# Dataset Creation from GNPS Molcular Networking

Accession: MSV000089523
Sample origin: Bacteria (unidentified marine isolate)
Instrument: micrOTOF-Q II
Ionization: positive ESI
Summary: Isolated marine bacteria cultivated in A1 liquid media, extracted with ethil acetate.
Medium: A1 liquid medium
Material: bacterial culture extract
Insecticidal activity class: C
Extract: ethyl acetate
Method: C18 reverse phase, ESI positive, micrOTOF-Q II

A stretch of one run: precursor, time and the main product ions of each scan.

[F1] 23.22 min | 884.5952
869.586 [0.583]; 868.578 [0.729]; 527.267 [0.573]; 503.350 [0.604]; 444.308 [0.552]; 437.265 [0.500]; 422.326 [0.677]; 408.305 [0.885]; 315.184 [0.562]; 121.064 [1.000]

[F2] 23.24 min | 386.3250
368.314 [0.394]; 284.253 [0.375]; 279.189 [0.393]; 267.249 [0.210]; 266.242 [1.000]; 265.217 [0.221]; 111.044 [0.893]; 109.101 [0.231]; 107.087 [0.216]; 95.081 [0.402]

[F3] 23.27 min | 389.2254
389.228 [0.479]; 369.316 [0.024]; 355.272 [0.030]; 337.272 [0.088]; 333.158 [0.028]; 280.195 [0.203]; 279.192 [1.000]; 105.071 [0.022]

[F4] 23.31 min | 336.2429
336.248 [1.000]; 290.236 [0.017]; 277.232 [0.036]; 276.229 [0.179]; 274.213 [0.008]; 267.232 [0.019]; 212.083 [0.009]; 130.036 [0.012]; 111.041 [0.008]; 96.036 [0.008]

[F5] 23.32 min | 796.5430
796.539 [1.000]; 781.529 [0.018]; 780.523 [0.102]; 779.512 [0.169]; 623.332 [0.019]; 451.211 [0.021]; 381.253 [0.022]; 315.183 [0.017]; 277.205 [0.040]; 133.085 [0.043]

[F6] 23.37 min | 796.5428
796.538 [1.000]; 781.528 [0.035]; 780.516 [0.144]; 779.512 [0.104]; 668.413 [0.012]; 336.243 [0.014]; 321.242 [0.022]; 277.211 [0.046]; 133.086 [0.045]; 121.069 [0.012]

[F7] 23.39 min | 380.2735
380.275 [1.000]; 378.333 [0.014]; 364.150 [0.012]; 362.272 [0.013]; 361.268 [0.028]; 329.194 [0.012]; 325.108 [0.015]; 321.260 [0.012]; 287.162 [0.012]; 95.082 [0.026]

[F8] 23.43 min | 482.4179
466.383 [0.805]; 463.378 [0.739]; 450.376 [0.456]; 341.300 [0.810]; 336.254 [0.603]; 327.200 [0.923]; 253.230 [0.420]; 107.079 [0.491]; 105.067 [0.603]; 95.083 [1.000]

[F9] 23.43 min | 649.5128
647.441 [0.102]; 615.426 [0.051]; 338.257 [0.022]; 337.253 [0.192]; 336.249 [1.000]

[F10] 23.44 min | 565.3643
563.419 [0.333]; 562.409 [0.222]; 548.435 [0.084]; 407.302 [0.063]; 337.253 [0.102]; 336.252 [0.564]; 293.211 [0.086]; 260.086 [0.079]; 106.072 [0.123]; 105.067 [1.000]

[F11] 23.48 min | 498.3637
496.357 [1.000]; 495.370 [0.708]; 465.417 [0.411]; 464.399 [0.881]; 353.213 [0.403]; 109.095 [0.576]; 107.084 [0.521]; 100.076 [0.432]; 95.085 [0.356]; 89.057 [0.360]

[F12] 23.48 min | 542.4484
526.447 [0.089]; 525.442 [0.093]; 524.429 [0.261]; 508.431 [0.199]; 507.394 [0.075]; 286.238 [0.079]; 268.219 [0.201]; 267.193 [0.300]; 106.072 [0.132]; 105.066 [1.000]
